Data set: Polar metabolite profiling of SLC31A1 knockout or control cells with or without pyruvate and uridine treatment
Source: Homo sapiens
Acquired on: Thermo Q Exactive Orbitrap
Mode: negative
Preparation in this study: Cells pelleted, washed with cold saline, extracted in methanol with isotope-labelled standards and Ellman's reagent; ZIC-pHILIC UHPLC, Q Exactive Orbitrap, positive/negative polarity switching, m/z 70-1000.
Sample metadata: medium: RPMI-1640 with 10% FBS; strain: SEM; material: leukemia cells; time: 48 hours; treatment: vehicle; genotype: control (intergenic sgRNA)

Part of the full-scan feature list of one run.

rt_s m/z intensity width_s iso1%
717 516.966 7.3e4 14 -
719 359.026 4.8e5 18 15
719 169.992 1.5e6 180 9
719 333.047 1.4e6 29 -
719 197.979 8.0e5 11 -
719 277.057 3.7e5 15 14
719 136.033 1.1e5 11 -
719 171.139 1.1e5 91 -
719 495.080 9.6e4 19 -
719 169.008 8.9e4 12 -
719 153.019 7.7e4 127 -
719 129.056 7.5e4 350 -
720 226.018 5.2e5 83 -
720 247.010 5.0e5 12 -
720 177.029 2.1e5 20 -
720 604.071 1.4e5 13 -
720 156.004 1.3e5 23 -
720 337.059 1.2e5 15 -
720 112.012 1.1e5 31 -
720 168.013 1.0e5 21 -
720 458.903 9.7e4 27 -
720 625.111 8.4e4 5 -
722 453.089 7.1e5 56 -
722 153.990 3.6e5 12 -
722 154.047 1.5e5 14 -
722 449.094 1.3e5 28 -
722 199.171 1.1e5 342 -
722 138.002 1.0e5 38 -
722 154.008 9.5e4 6 -
722 177.041 7.0e4 14 -
723 257.982 1.3e5 3 -
724 146.025 1.2e5 345 -
724 171.030 9.8e4 26 -
724 134.047 9.6e4 344 -
724 345.047 8.5e4 26 -
724 115.040 7.8e4 14 -
724 99.020 7.3e4 14 -
725 362.042 6.5e5 15 -
725 87.009 5.7e5 15 -
725 203.020 1.4e5 14 -
725 185.009 1.4e5 31 -
725 301.021 1.1e5 17 -
725 357.047 1.0e5 29 -
725 319.049 8.2e4 21 -
725 171.067 8.0e4 8 -
725 535.095 7.9e4 34 -
725 219.015 7.3e4 25 -
727 212.003 4.2e5 128 -
727 469.084 2.5e5 19 18
727 369.000 8.4e4 15 -
727 186.005 8.2e4 11 -
728 485.023 7.6e4 11 19
728 85.029 4.4e5 34 -
728 229.977 2.3e5 33 -
728 263.041 2.2e5 29 12
728 481.977 2.0e5 15 -
728 189.021 1.2e5 20 -
728 251.470 1.1e5 12 -
728 274.057 1.0e5 13 -
728 497.079 9.9e4 31 -
728 493.064 8.3e4 14 -
728 289.057 8.2e4 22 -
728 481.085 8.0e4 39 -
728 120.999 7.3e4 100 -
729 257.982 2.1e5 5 -
730 173.009 1.6e6 17 8
730 461.058 8.3e5 16 18
730 287.041 1.6e5 28 -
730 154.005 8.7e4 6 -
731 304.079 2.3e5 10 -
731 237.025 1.8e5 12 -
731 185.112 9.2e4 342 -
731 385.063 8.1e4 26 -
732 559.098 1.2e5 14 21
732 511.074 7.6e4 19 -
733 339.058 7.4e5 17 -
733 116.983 5.2e5 9 -
733 257.031 3.9e5 15 -
733 421.044 2.7e5 14 -
733 420.048 7.6e4 13 -
734 259.046 4.9e5 30 14
734 267.072 2.2e5 15 -
734 185.987 1.3e5 86 -
734 219.051 1.2e5 20 -
734 247.046 1.2e5 17 -
734 288.036 1.1e5 8 -
734 363.057 1.0e5 50 -
734 130.999 7.7e4 22 -
734 197.911 7.6e4 14 -
736 340.061 1.2e5 14 -
736 193.036 9.7e4 26 -
736 114.020 9.0e4 344 -
736 241.036 7.5e4 53 -
736 148.033 7.1e4 111 -
737 307.031 4.8e5 11 11
737 75.009 4.7e5 338 -
737 291.036 2.9e5 57 -
737 449.058 2.0e5 54 -
737 171.103 1.0e5 345 -
737 599.112 9.2e4 39 -
737 251.041 8.7e4 20 -
737 174.041 7.5e4 38 -
739 431.048 1.6e5 20 -
739 378.049 2.9e5 26 30
739 377.053 8.5e4 23 -
740 141.019 2.0e5 38 -
740 197.978 1.7e5 17 -
740 153.991 1.5e5 9 -
740 197.979 1.3e5 15 -
740 317.052 1.0e5 30 -
742 349.042 2.2e5 20 -
742 198.004 1.3e6 65 8
742 249.025 1.9e5 13 -
743 403.053 1.4e5 22 32
743 312.036 3.6e5 16 14
743 383.047 2.7e5 23 16
743 405.068 1.8e5 51 -
743 533.079 1.5e5 39 -
743 201.041 1.3e5 37 -
743 341.016 1.2e5 14 -
745 87.009 4.9e5 14 -
745 451.074 3.0e5 49 -
745 112.988 2.3e5 6 -
745 371.026 2.2e5 13 18
745 137.025 1.1e5 228 -
745 565.107 1.0e5 60 -
745 315.036 7.1e4 36 -
750 216.015 1.0e6 25 7
750 87.009 5.1e5 164 -
751 427.054 5.6e5 28 17
751 261.025 4.4e5 31 11
751 172.025 3.5e5 26 -
751 112.988 2.3e5 8 -
751 189.041 1.1e5 35 -
752 437.058 9.5e4 23 -
753 387.058 2.3e5 22 -
753 426.058 1.5e5 20 -
754 361.042 4.5e5 17 -
754 391.053 1.2e5 37 16
755 309.047 1.4e5 31 17
756 381.032 1.7e5 14 -
757 353.037 2.9e5 12 12
757 112.988 2.6e5 9 -
757 153.991 9.8e4 22 -
757 495.080 9.3e4 23 -
759 515.090 2.7e5 36 24
760 579.029 1.5e5 14 19
760 231.051 1.3e5 19 -
760 505.064 7.8e4 9 -
760 159.894 7.3e4 32 -
762 567.123 8.7e4 15 28
762 187.966 4.9e5 12 -
762 245.030 3.7e5 17 -
762 143.976 3.3e5 11 -
762 303.036 3.1e5 49 13
762 285.026 1.4e5 19 -
762 232.925 1.2e5 4 -
762 477.068 9.9e4 12 -
762 257.982 7.8e4 6 -
763 369.009 1.3e5 16 20
765 345.059 7.3e4 12 16
767 159.030 6.5e5 15 7
768 231.015 6.7e5 17 9
768 187.025 2.7e5 17 -
768 162.894 8.7e4 46 -
770 240.871 7.8e4 26 -
771 169.014 6.3e5 19 -
771 139.004 1.3e5 48 -
771 537.108 1.0e5 42 13
772 581.101 7.8e4 65 -
773 157.014 2.3e5 20 -
773 379.033 1.8e5 14 -
773 397.043 1.1e5 29 -
773 297.047 9.8e4 20 -
773 391.032 8.5e4 46 -
773 215.997 7.9e4 15 -
773 153.991 7.2e4 12 -
774 219.015 2.5e5 26 -
774 146.018 8.8e4 130 -
774 124.988 8.7e4 22 -
774 477.089 7.7e4 23 -
776 73.029 1.7e5 22 -
776 379.016 9.9e4 11 -
777 210.986 1.6e5 14 -
777 591.085 8.9e4 23 24
782 493.063 8.9e4 32 -
782 307.031 4.1e5 17 12
782 293.052 1.2e5 25 -
784 145.014 1.5e6 68 -
784 112.988 2.0e5 8 -
784 365.037 1.3e5 20 18
785 140.983 1.3e5 15 -
785 659.094 1.3e5 15 30
786 370.956 1.1e5 20 -
787 367.053 2.3e5 28 15
787 292.978 1.4e5 19 -
787 72.993 9.9e4 37 -
787 148.986 8.5e4 26 -
789 343.031 1.1e5 20 13
790 319.031 5.0e5 20 -
